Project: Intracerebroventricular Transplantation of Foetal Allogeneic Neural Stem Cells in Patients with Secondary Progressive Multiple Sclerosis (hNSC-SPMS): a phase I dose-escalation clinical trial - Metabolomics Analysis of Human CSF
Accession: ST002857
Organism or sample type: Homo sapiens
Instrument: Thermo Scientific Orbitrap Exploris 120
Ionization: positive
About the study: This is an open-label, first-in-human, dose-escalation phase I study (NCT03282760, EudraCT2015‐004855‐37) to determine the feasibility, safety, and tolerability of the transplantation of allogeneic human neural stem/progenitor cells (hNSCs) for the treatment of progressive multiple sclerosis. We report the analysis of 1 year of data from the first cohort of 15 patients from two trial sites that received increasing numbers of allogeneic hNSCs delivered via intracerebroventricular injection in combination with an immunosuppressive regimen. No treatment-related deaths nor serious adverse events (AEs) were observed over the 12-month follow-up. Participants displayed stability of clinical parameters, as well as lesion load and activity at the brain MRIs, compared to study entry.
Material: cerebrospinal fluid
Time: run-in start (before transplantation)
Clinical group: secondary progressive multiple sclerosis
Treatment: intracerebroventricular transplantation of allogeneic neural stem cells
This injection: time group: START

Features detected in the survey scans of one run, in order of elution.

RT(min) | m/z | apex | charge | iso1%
2.61 | 561.111 | 5.3e5 | 1 | 42
2.61 | 283.224 | 3.8e5 | - | -
2.61 | 325.235 | 1.7e5 | - | -
2.61 | 744.852 | 1.2e5 | - | -
2.61 | 399.214 | 9.1e4 | - | -
2.61 | 613.200 | 8.1e4 | - | -
2.61 | 712.166 | 5.8e4 | - | -
2.61 | 702.214 | 8.0e5 | 1 | 67
2.61 | 270.279 | 6.2e5 | - | -
2.61 | 781.188 | 3.0e5 | 1 | 61
2.61 | 103.955 | 1.3e5 | - | -
2.61 | 556.156 | 1.1e5 | 1 | 35
2.61 | 170.096 | 9.1e4 | - | -
2.61 | 856.228 | 8.3e4 | - | -
2.61 | 706.210 | 7.9e4 | - | -
2.61 | 184.986 | 7.0e4 | - | -
2.61 | 614.198 | 6.8e4 | - | -
2.61 | 431.068 | 6.8e4 | - | -
2.61 | 880.168 | 5.5e4 | - | -
2.61 | 688.521 | 5.0e4 | - | -
2.61 | 74.096 | 8.8e5 | - | -
2.61 | 852.231 | 5.3e5 | 1 | 77
2.61 | 311.219 | 2.2e5 | - | -
2.61 | 123.964 | 1.5e5 | - | -
2.61 | 69.045 | 1.5e5 | - | -
2.61 | 540.124 | 1.3e5 | - | -
2.61 | 147.984 | 1.3e5 | - | -
2.61 | 617.155 | 1.1e5 | 1 | 41
2.61 | 693.476 | 1.0e5 | - | -
2.61 | 776.233 | 9.4e4 | 1 | 75
2.61 | 873.160 | 8.3e4 | - | -
2.61 | 874.161 | 7.3e4 | - | -
2.61 | 523.098 | 5.7e4 | - | -
2.62 | 545.080 | 4.0e5 | 1 | 39
2.62 | 121.966 | 2.5e5 | - | -
2.62 | 174.128 | 1.3e5 | - | -
2.62 | 724.144 | 8.2e4 | - | -
2.62 | 105.954 | 7.9e4 | - | -
2.62 | 145.979 | 7.3e4 | - | -
2.62 | 424.272 | 6.3e4 | - | -
2.62 | 679.418 | 4.1e5 | 1 | 40
2.62 | 855.229 | 1.8e5 | - | -
2.62 | 644.495 | 9.6e4 | 1 | 43
2.62 | 225.043 | 9.6e4 | - | -
2.62 | 674.462 | 7.1e4 | - | -
2.62 | 110.522 | 5.7e4 | - | -
2.63 | 711.128 | 7.0e5 | 1 | 64
2.63 | 355.070 | 5.8e5 | - | -
2.63 | 613.148 | 4.5e5 | 1 | 45
2.63 | 605.424 | 3.6e5 | 1 | 32
2.63 | 657.112 | 2.3e5 | 1 | 46
2.63 | 447.100 | 2.2e5 | 1 | 25
2.63 | 649.450 | 2.2e5 | 1 | 32
2.63 | 373.081 | 1.6e5 | - | -
2.63 | 652.104 | 1.2e5 | - | -
2.63 | 521.118 | 1.1e5 | - | -
2.63 | 706.173 | 1.1e5 | - | -
2.63 | 311.126 | 1.0e5 | - | -
2.63 | 357.067 | 9.6e4 | - | -
2.63 | 572.151 | 7.8e4 | 1 | 49
2.63 | 879.168 | 7.3e4 | - | -
2.63 | 629.099 | 7.1e4 | 1 | 47
2.63 | 232.170 | 6.2e4 | - | -
2.63 | 645.094 | 5.8e4 | 1 | 58
2.63 | 379.114 | 5.5e4 | - | -
2.63 | 228.232 | 9.2e5 | 1 | 15
2.63 | 600.468 | 1.9e5 | 1 | 33
2.63 | 154.990 | 1.0e5 | - | -
2.63 | 158.096 | 9.5e4 | - | -
2.63 | 778.232 | 5.0e4 | - | -
2.64 | 100.076 | 7.9e4 | - | -
2.64 | 519.139 | 7.7e4 | - | -
2.64 | 668.177 | 5.9e4 | - | -
2.64 | 83.060 | 7.2e5 | - | -
2.64 | 124.087 | 7.1e5 | - | -
2.64 | 727.275 | 5.5e5 | 1 | 41
2.64 | 403.233 | 5.2e5 | 1 | 22
2.64 | 700.314 | 4.4e5 | 1 | 46
2.64 | 713.107 | 2.5e5 | - | -
2.64 | 423.308 | 2.4e5 | 1 | 29
2.64 | 682.364 | 1.8e5 | 1 | 45
2.64 | 554.176 | 1.7e5 | 1 | 45
2.64 | 101.071 | 1.4e5 | - | -
2.64 | 632.154 | 1.3e5 | - | -
2.64 | 639.107 | 9.7e4 | 1 | 32
2.64 | 179.093 | 9.1e4 | - | -
2.64 | 680.348 | 9.0e4 | - | -
2.64 | 95.061 | 7.6e4 | - | -
2.64 | 88.076 | 6.5e4 | - | -
2.64 | 329.160 | 6.4e4 | - | -
2.64 | 313.274 | 6.3e4 | - | -
2.64 | 125.071 | 6.3e4 | - | -
2.64 | 166.098 | 6.2e4 | - | -
2.64 | 165.113 | 6.1e4 | - | -
2.64 | 931.236 | 5.9e4 | - | -
2.64 | 577.105 | 5.5e4 | - | -
2.64 | 778.212 | 5.5e4 | - | -
2.64 | 108.068 | 4.9e4 | - | -
2.65 | 637.306 | 8.2e5 | 1 | 38
2.65 | 561.398 | 6.8e5 | 1 | 30
2.65 | 372.287 | 5.1e5 | 1 | 18
2.65 | 783.167 | 3.5e5 | 1 | 64
2.65 | 795.263 | 1.4e5 | 1 | 37
2.65 | 863.250 | 1.1e5 | - | -
2.65 | 779.212 | 4.9e4 | 1 | 69
2.65 | 556.442 | 3.4e5 | 1 | 31
2.65 | 128.118 | 3.2e5 | - | -
2.65 | 126.103 | 1.9e5 | - | -
2.65 | 350.305 | 1.7e5 | 1 | 25
2.65 | 111.092 | 1.6e5 | - | -
2.65 | 110.071 | 1.5e5 | - | -
2.65 | 112.087 | 1.2e5 | - | -
2.65 | 656.227 | 9.1e4 | - | -
2.65 | 153.113 | 7.9e4 | - | -
2.65 | 99.092 | 6.8e4 | - | -
2.65 | 593.158 | 6.6e4 | - | -
2.65 | 657.227 | 6.3e4 | 1 | 50
2.65 | 141.102 | 5.7e4 | - | -
2.65 | 82.053 | 5.1e4 | - | -
2.65 | 512.416 | 5.8e5 | 1 | 29
2.65 | 87.092 | 2.7e5 | - | -
2.65 | 649.125 | 1.7e5 | 1 | 54
2.65 | 103.956 | 1.2e5 | - | -
2.65 | 723.143 | 1.1e5 | - | -
2.65 | 538.182 | 1.0e5 | 1 | 55
2.65 | 110.522 | 6.5e4 | - | -
2.65 | 543.137 | 5.5e4 | - | -
2.65 | 611.169 | 5.4e4 | - | -
2.66 | 468.390 | 4.7e5 | 1 | 28
2.66 | 613.148 | 4.5e5 | 1 | 46
2.66 | 658.206 | 2.3e5 | 1 | 52
2.66 | 657.112 | 4.1e5 | 1 | 52
2.66 | 651.104 | 3.5e5 | 1 | 54
2.66 | 111.020 | 1.9e5 | - | -
2.66 | 649.450 | 1.1e5 | - | -
2.66 | 725.099 | 8.1e4 | 1 | 50
2.67 | 926.249 | 8.7e4 | 1 | 87
2.67 | 430.389 | 8.0e4 | - | -
2.67 | 435.203 | 6.8e4 | - | -
2.67 | 248.170 | 6.1e4 | - | -
2.67 | 725.142 | 5.1e4 | - | -
2.67 | 150.128 | 4.9e4 | - | -
2.67 | 80.050 | 6.8e5 | - | -
2.67 | 931.205 | 5.1e5 | 1 | 87
2.67 | 254.248 | 2.4e5 | 1 | 20
2.67 | 380.337 | 1.8e5 | 1 | 20
2.67 | 768.137 | 6.7e4 | - | -
2.67 | 171.149 | 6.3e4 | - | -
2.68 | 548.301 | 7.2e5 | 1 | 40
2.68 | 713.107 | 4.9e5 | 1 | 51
2.68 | 531.274 | 4.8e5 | 1 | 36
2.68 | 576.332 | 3.7e5 | 1 | 39
2.68 | 424.363 | 2.8e5 | 1 | 25
2.68 | 605.424 | 1.5e5 | - | -
2.68 | 569.230 | 1.2e5 | 1 | 50
2.68 | 348.287 | 1.2e5 | - | -
2.68 | 600.468 | 8.8e4 | - | -
2.68 | 574.317 | 6.7e4 | - | -
2.68 | 363.311 | 6.5e4 | - | -
2.68 | 545.080 | 6.4e5 | 1 | 42
2.68 | 427.303 | 6.2e5 | 1 | 21
2.68 | 83.060 | 2.7e5 | - | -
2.68 | 655.104 | 1.6e5 | - | -
2.68 | 540.124 | 8.9e4 | - | -
2.68 | 326.305 | 6.8e4 | - | -
2.69 | 763.084 | 6.9e5 | 1 | 62
2.69 | 561.398 | 3.8e5 | 1 | 29
2.69 | 690.141 | 1.4e5 | 1 | 53
2.69 | 785.066 | 1.3e5 | - | -
2.69 | 691.314 | 1.3e5 | - | -
2.69 | 342.270 | 1.2e5 | - | -
2.69 | 717.079 | 1.1e5 | 1 | 62
2.69 | 213.142 | 7.1e4 | - | -
2.69 | 313.114 | 8.0e5 | - | -
2.69 | 281.051 | 4.1e5 | - | -
2.69 | 322.078 | 4.0e5 | - | -
2.69 | 135.003 | 3.7e5 | - | -
2.69 | 316.092 | 2.7e5 | - | -
2.69 | 300.061 | 2.4e5 | - | -
2.69 | 561.111 | 1.8e5 | 1 | 50
2.69 | 340.357 | 1.5e5 | 1 | 27
2.69 | 314.113 | 1.4e5 | - | -
2.69 | 264.090 | 1.3e5 | - | -
2.69 | 337.128 | 1.3e5 | - | -
2.69 | 228.196 | 1.3e5 | - | -
2.69 | 338.109 | 8.9e4 | - | -
2.69 | 282.050 | 8.3e4 | - | -
2.69 | 242.211 | 7.2e4 | - | -
2.69 | 324.074 | 5.7e4 | - | -
2.69 | 323.077 | 5.7e4 | - | -
2.69 | 936.164 | 5.4e4 | 1 | 75
2.70 | 517.371 | 5.7e5 | 1 | 27
2.70 | 427.246 | 4.5e5 | 1 | 33
2.70 | 392.314 | 4.4e5 | 1 | 24
2.70 | 835.124 | 3.2e5 | 1 | 68
2.70 | 773.074 | 2.3e5 | 1 | 58
2.70 | 397.293 | 2.2e5 | - | -
2.70 | 465.280 | 7.6e4 | - | -
2.70 | 335.096 | 7.4e4 | - | -
2.70 | 360.363 | 5.5e4 | - | -
2.70 | 935.165 | 5.5e4 | - | -
2.70 | 118.086 | 2.1e5 | - | -
2.70 | 499.128 | 1.6e5 | 1 | 29
2.70 | 767.136 | 9.6e4 | - | -
2.70 | 906.826 | 9.1e4 | - | -
2.70 | 355.153 | 7.3e4 | - | -
2.70 | 112.018 | 6.9e4 | - | -
2.70 | 857.106 | 5.5e4 | 1 | 62
2.70 | 513.419 | 5.5e4 | - | -
2.70 | 540.890 | 3.5e5 | - | -
2.70 | 745.154 | 8.5e4 | - | -
2.70 | 723.144 | 7.1e4 | - | -
2.70 | 746.155 | 6.5e4 | - | -
2.71 | 473.345 | 8.3e5 | 1 | 27
2.71 | 570.171 | 5.1e5 | 1 | 39
2.71 | 521.118 | 2.0e5 | 1 | 31
2.71 | 468.390 | 1.8e5 | - | -
2.71 | 523.097 | 5.8e4 | - | -
2.71 | 912.198 | 2.2e5 | 1 | 76
2.71 | 355.282 | 2.1e5 | 1 | 23
2.71 | 505.087 | 1.9e5 | 1 | 39
2.71 | 704.211 | 1.7e5 | 1 | 48
2.71 | 366.373 | 1.6e5 | 1 | 30
2.71 | 762.181 | 7.8e4 | - | -
2.71 | 597.202 | 6.8e4 | 1 | 61
2.71 | 304.300 | 5.4e4 | - | -
2.72 | 336.326 | 7.7e5 | 1 | 22
2.72 | 917.153 | 3.1e5 | 1 | 82
2.72 | 403.127 | 2.2e5 | 1 | 19
2.72 | 424.363 | 1.8e5 | 1 | 29
2.72 | 420.154 | 1.2e5 | - | -
2.72 | 311.256 | 5.9e4 | - | -
2.72 | 763.084 | 7.5e5 | 1 | 55
2.72 | 655.104 | 2.2e5 | 1 | 53
2.72 | 372.287 | 2.0e5 | 1 | 25
2.72 | 695.097 | 1.2e5 | 1 | 64
2.72 | 690.141 | 1.2e5 | 1 | 68
2.72 | 717.079 | 1.0e5 | - | -
2.72 | 350.305 | 8.2e4 | - | -
2.72 | 786.066 | 6.3e4 | 1 | 66
2.73 | 380.337 | 2.2e5 | - | -
2.73 | 363.311 | 6.8e4 | - | -
2.73 | 263.237 | 3.2e5 | 1 | 22
2.73 | 245.226 | 7.1e4 | - | -
2.73 | 333.277 | 5.5e4 | - | -
2.74 | 397.292 | 1.4e5 | - | -
2.74 | 621.078 | 2.4e5 | 1 | 50
2.74 | 319.284 | 1.4e5 | - | -
2.75 | 99.055 | 2.6e5 | - | -
2.75 | 495.291 | 1.5e5 | 1 | 22
2.75 | 387.311 | 1.2e5 | - | -
2.75 | 744.852 | 9.4e4 | - | -
2.75 | 163.098 | 8.3e4 | - | -
2.75 | 113.071 | 5.0e5 | - | -
2.75 | 124.087 | 4.1e5 | - | -
2.75 | 83.060 | 3.9e5 | - | -
2.75 | 87.092 | 1.2e5 | - | -
2.75 | 101.071 | 9.5e4 | - | -
2.75 | 348.287 | 6.3e5 | 1 | 19
2.75 | 247.167 | 3.5e5 | - | -
2.75 | 326.305 | 1.3e5 | 1 | 28
2.75 | 507.095 | 9.0e4 | - | -
2.75 | 308.295 | 6.9e4 | - | -
2.76 | 444.306 | 8.2e4 | - | -
2.76 | 559.382 | 6.9e4 | - | -
2.76 | 399.395 | 6.6e4 | - | -
2.76 | 319.300 | 5.7e4 | - | -
2.76 | 707.492 | 5.0e4 | - | -
2.76 | 297.240 | 8.8e5 | 1 | 17
2.76 | 785.147 | 3.1e5 | 1 | 70
2.76 | 102.128 | 2.7e5 | - | -
2.76 | 663.466 | 1.3e5 | 1 | 42
2.76 | 649.146 | 7.8e4 | - | -
2.76 | 780.191 | 7.0e4 | - | -
2.76 | 723.144 | 6.8e4 | 1 | 51
2.76 | 685.436 | 5.6e4 | - | -
2.77 | 658.511 | 6.5e4 | 1 | 42
2.77 | 636.149 | 5.7e4 | 1 | 35
2.77 | 124.087 | 4.2e5 | - | -
2.77 | 83.060 | 2.5e5 | - | -
2.77 | 380.277 | 1.1e5 | 1 | 26
2.78 | 427.246 | 2.3e5 | 1 | 22
2.78 | 87.092 | 1.2e5 | - | -
2.78 | 515.356 | 1.1e5 | - | -
2.78 | 88.112 | 8.5e4 | - | -
2.78 | 873.159 | 7.1e4 | 1 | 81
2.78 | 614.484 | 1.3e5 | 1 | 36
2.79 | 852.230 | 6.4e5 | 1 | 74
2.79 | 850.252 | 2.0e5 | 1 | 71
2.79 | 570.458 | 2.0e5 | 1 | 31
2.79 | 447.185 | 1.7e5 | - | -
2.79 | 471.330 | 1.6e5 | 1 | 29
2.79 | 840.158 | 1.3e5 | 1 | 73
2.79 | 561.111 | 1.2e5 | 1 | 48
2.79 | 862.182 | 1.1e5 | - | -
2.79 | 228.232 | 5.4e4 | - | -
2.79 | 540.124 | 5.0e5 | 1 | 34
2.79 | 845.113 | 4.1e5 | 1 | 68
2.79 | 469.314 | 4.0e5 | 1 | 25
2.79 | 629.098 | 3.2e5 | 1 | 43
2.79 | 565.082 | 3.0e5 | 1 | 38
2.79 | 583.093 | 1.5e5 | 1 | 42
2.79 | 799.162 | 6.8e4 | 1 | 70
2.79 | 549.073 | 6.6e4 | - | -
2.79 | 651.081 | 6.3e4 | - | -
2.79 | 523.098 | 3.3e5 | 1 | 41
2.79 | 619.440 | 2.8e5 | 1 | 35
2.79 | 613.067 | 1.7e5 | 1 | 48
2.79 | 697.076 | 1.1e5 | 1 | 61
2.79 | 879.166 | 5.4e4 | 1 | 89
2.79 | 427.221 | 5.1e4 | - | -
2.80 | 676.865 | 8.7e4 | - | -
2.80 | 646.253 | 7.4e4 | - | -
2.80 | 383.277 | 6.5e4 | - | -
2.80 | 114.074 | 7.5e5 | 1 | 3
2.80 | 429.089 | 7.0e5 | 1 | 27
2.80 | 135.003 | 5.7e5 | - | -
2.80 | 415.037 | 5.5e5 | 1 | 24
2.80 | 391.091 | 5.5e5 | 1 | 21
2.80 | 270.978 | 5.4e5 | 1 | 6
2.80 | 634.876 | 4.8e5 | - | -
2.80 | 473.115 | 4.4e5 | 1 | 30
2.80 | 467.125 | 3.4e5 | 1 | 21
2.80 | 447.100 | 3.0e5 | 1 | 31
2.80 | 352.898 | 3.0e5 | - | -
2.80 | 218.920 | 2.9e5 | - | -
2.80 | 420.885 | 2.8e5 | - | -
2.80 | 488.873 | 1.8e5 | 1 | 13
2.80 | 242.925 | 1.6e5 | - | -
2.80 | 406.953 | 1.4e5 | - | -
2.80 | 474.940 | 1.3e5 | - | -
2.80 | 578.265 | 1.3e5 | - | -
2.80 | 442.290 | 1.3e5 | 1 | 30
2.80 | 556.860 | 1.1e5 | - | -
2.80 | 284.910 | 1.0e5 | - | -
2.80 | 354.895 | 9.2e4 | - | -
2.80 | 422.882 | 7.8e4 | - | -
2.80 | 624.848 | 7.3e4 | - | -
2.80 | 338.965 | 7.1e4 | - | -
2.80 | 725.617 | 6.9e4 | - | -
2.80 | 132.987 | 6.9e4 | - | -
2.80 | 542.928 | 6.2e4 | - | -
2.80 | 243.942 | 6.2e4 | - | -
2.80 | 268.962 | 6.0e4 | - | -
2.80 | 714.241 | 5.9e4 | - | -
2.80 | 171.943 | 5.6e4 | - | -
2.80 | 504.158 | 5.3e4 | - | -
2.80 | 599.375 | 5.2e4 | - | -
2.80 | 107.967 | 5.1e4 | - | -
2.80 | 326.877 | 5.1e4 | - | -
2.80 | 286.907 | 5.0e4 | - | -
2.80 | 610.915 | 4.9e4 | - | -
2.81 | 401.075 | 6.4e5 | 1 | 18
2.81 | 472.902 | 3.1e5 | - | -
2.81 | 553.100 | 3.0e5 | 1 | 30
2.81 | 80.948 | 2.4e5 | - | -
2.81 | 73.047 | 2.2e5 | - | -
2.81 | 359.029 | 1.4e5 | 1 | 25
2.81 | 535.171 | 1.2e5 | 1 | 45
2.81 | 382.045 | 1.0e5 | - | -
2.81 | 82.945 | 8.8e4 | - | -
2.81 | 503.162 | 7.6e4 | - | -
2.81 | 326.967 | 6.6e4 | - | -
2.81 | 120.987 | 6.4e4 | - | -
2.81 | 141.959 | 6.3e4 | - | -
2.81 | 925.174 | 6.3e4 | 1 | 69
2.81 | 414.107 | 5.7e4 | - | -
2.81 | 136.048 | 5.3e4 | - | -
2.81 | 256.962 | 4.9e4 | - | -
2.81 | 575.413 | 6.7e5 | 1 | 34
2.81 | 493.202 | 5.8e4 | - | -
2.81 | 300.055 | 5.6e4 | - | -
2.82 | 113.071 | 5.2e5 | - | -
2.82 | 124.087 | 4.1e5 | - | -
2.82 | 83.060 | 3.9e5 | - | -
2.82 | 763.084 | 2.5e5 | 1 | 61
2.82 | 817.193 | 1.6e5 | - | -
2.82 | 711.128 | 1.1e5 | 1 | 65
2.82 | 717.079 | 8.1e4 | 1 | 63
2.82 | 373.081 | 6.3e4 | - | -
2.82 | 200.164 | 6.0e4 | - | -
2.82 | 853.231 | 4.5e5 | - | -
2.82 | 482.405 | 3.0e5 | 1 | 33
2.82 | 526.432 | 2.3e5 | 1 | 29
2.82 | 505.087 | 1.5e5 | 1 | 35
2.82 | 855.229 | 1.4e5 | - | -
2.82 | 380.277 | 1.2e5 | - | -
2.82 | 570.458 | 7.8e4 | - | -
2.83 | 702.214 | 2.5e5 | 1 | 68
2.83 | 862.181 | 1.4e5 | - | -
2.83 | 462.319 | 1.3e5 | 1 | 19
2.83 | 437.193 | 1.1e5 | - | -
2.83 | 636.131 | 9.8e4 | - | -
2.83 | 685.436 | 9.5e4 | 1 | 48
2.83 | 709.149 | 7.9e4 | - | -
2.83 | 451.340 | 7.6e4 | - | -
2.83 | 695.097 | 6.7e4 | 1 | 57
2.83 | 225.043 | 6.7e4 | - | -
2.83 | 619.310 | 5.3e4 | - | -
2.83 | 713.107 | 1.1e5 | 1 | 60
